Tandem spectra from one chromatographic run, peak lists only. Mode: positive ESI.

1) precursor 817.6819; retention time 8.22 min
95.001	5
133.029	6
135.008	5
147.050	5
155.084	8
184.072	100
185.074	17
187.143	5
206.892	5
208.000	5
221.084	5
261.954	5
274.093	5
276.729	5
309.190	5
352.895	5
392.009	7
484.785	6
495.306	5
528.490	6
593.297	5
620.604	5
631.569	10
646.648	5
703.676	6
804.224	6
813.627	5
817.676	6

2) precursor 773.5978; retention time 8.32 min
126.001	9
175.181	8
176.119	8
184.071	100
185.079	8
191.063	7
193.116	8
195.000	8
245.983	9
268.924	7
351.246	6
361.275	8
375.256	7
385.269	6
443.874	10
461.211	8
589.310	8
591.536	7
606.541	7
628.533	7
629.535	9
631.556	10
632.566	9
633.569	7
634.583	9
711.508	7
722.554	7
758.561	7

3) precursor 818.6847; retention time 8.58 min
45.986	7
102.110	7
104.105	7
105.105	8
123.121	7
140.161	7
141.071	7
141.173	6
181.087	9
184.072	100
185.076	17
186.077	6
265.265	7
289.194	6
354.370	6
384.316	7
421.268	7
505.350	6
575.506	9
589.472	7
617.519	6
632.570	11
633.573	12
634.566	13
634.601	8
675.590	7
675.604	7
760.539	6

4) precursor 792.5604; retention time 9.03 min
184.073	100
185.076	10
186.075	7
352.276	6
605.547	39
606.549	17
607.555	11
655.560	6
788.616	10
789.626	5

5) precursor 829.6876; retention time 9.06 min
98.981	5
164.994	4
168.118	6
184.072	100
185.073	17
212.210	5
237.199	5
252.268	7
264.269	17
265.274	6
283.021	5
305.975	5
308.289	5
444.324	5
605.538	4
618.614	7
630.614	15
631.636	6
632.631	7
648.629	11
649.636	5
669.514	5
687.651	5
689.653	7
773.514	8
775.515	5
810.665	7
827.710	4

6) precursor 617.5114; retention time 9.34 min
95.080	12
108.081	9
123.112	13
145.095	9
149.129	12
162.088	8
168.805	12
176.064	11
213.007	8
264.263	11
264.971	11
274.030	11
283.278	8
313.265	9
315.277	8
336.202	11
341.090	8
341.299	8
390.370	8
397.162	8
423.012	9
522.294	9
529.469	9
572.478	8
576.447	8
599.540	8
615.597	8
617.506	100

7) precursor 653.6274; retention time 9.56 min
86.055	8
95.080	7
111.114	9
121.060	11
142.169	10
178.053	10
180.136	8
186.070	8
226.957	9
229.094	10
242.949	10
248.242	9
250.244	8
252.266	22
253.274	10
254.276	8
264.267	100
265.273	12
282.281	13
283.279	16
297.303	9
341.306	11
482.354	9
566.307	8
605.596	8
616.605	21
617.608	24
634.619	8

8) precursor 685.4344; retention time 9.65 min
123.117	16
124.082	16
133.082	13
184.077	14
200.123	16
227.123	13
262.164	12
326.361	14
361.986	13
369.334	18
386.382	13
407.217	12
459.288	13
486.415	14
496.270	18
502.500	13
552.323	26
553.334	12
563.496	12
609.397	19
623.361	14
635.445	12
648.652	14
664.445	17
666.642	15
682.612	12
683.688	14
685.437	100

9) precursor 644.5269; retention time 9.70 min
139.104	7
139.149	10
173.122	11
175.123	9
185.073	10
213.108	10
223.095	6
247.241	6
252.266	26
261.224	7
262.217	9
264.266	100
264.310	10
266.896	9
281.104	6
282.281	25
283.281	8
336.267	9
340.289	7
341.280	7
361.259	7
371.154	9
390.302	6
443.240	9
497.312	6
507.363	7
518.035	7
574.531	10

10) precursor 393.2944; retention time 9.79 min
90.970	12
129.054	10
133.047	14
149.021	100
149.879	6
150.025	12
151.052	5
152.029	11
158.959	10
167.027	11
177.118	12
184.071	11
184.892	27
195.140	8
205.151	10
252.163	13
262.247	10
264.265	8
265.275	8
277.102	9
298.095	7
301.047	14
334.109	7
336.158	9
350.277	10
352.181	10
374.224	8

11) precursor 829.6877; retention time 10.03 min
95.079	14
121.098	12
124.994	14
165.111	17
165.170	14
169.040	15
175.037	15
184.071	100
185.073	17
189.112	13
207.992	14
246.223	13
264.269	44
270.053	15
283.268	18
565.537	12
617.494	19
629.576	14
630.627	33
631.619	14
632.635	12
648.626	21
649.636	22
752.870	17
758.536	15
773.527	17
811.688	20
829.684	14

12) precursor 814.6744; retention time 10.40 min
85.027	12
96.077	11
99.114	12
133.077	11
159.137	14
165.119	11
184.073	100
184.103	12
185.119	12
207.992	22
252.269	32
264.269	47
265.270	28
266.280	11
282.280	18
283.271	13
370.371	12
604.613	20
616.600	54
617.598	14
618.605	11
628.547	14
634.611	17
643.535	24
645.536	11
672.655	13
810.602	13
811.607	18

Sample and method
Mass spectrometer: maXis
Run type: blank
Study: 3D WinCF Tubes
Tags: cystic fibrosis
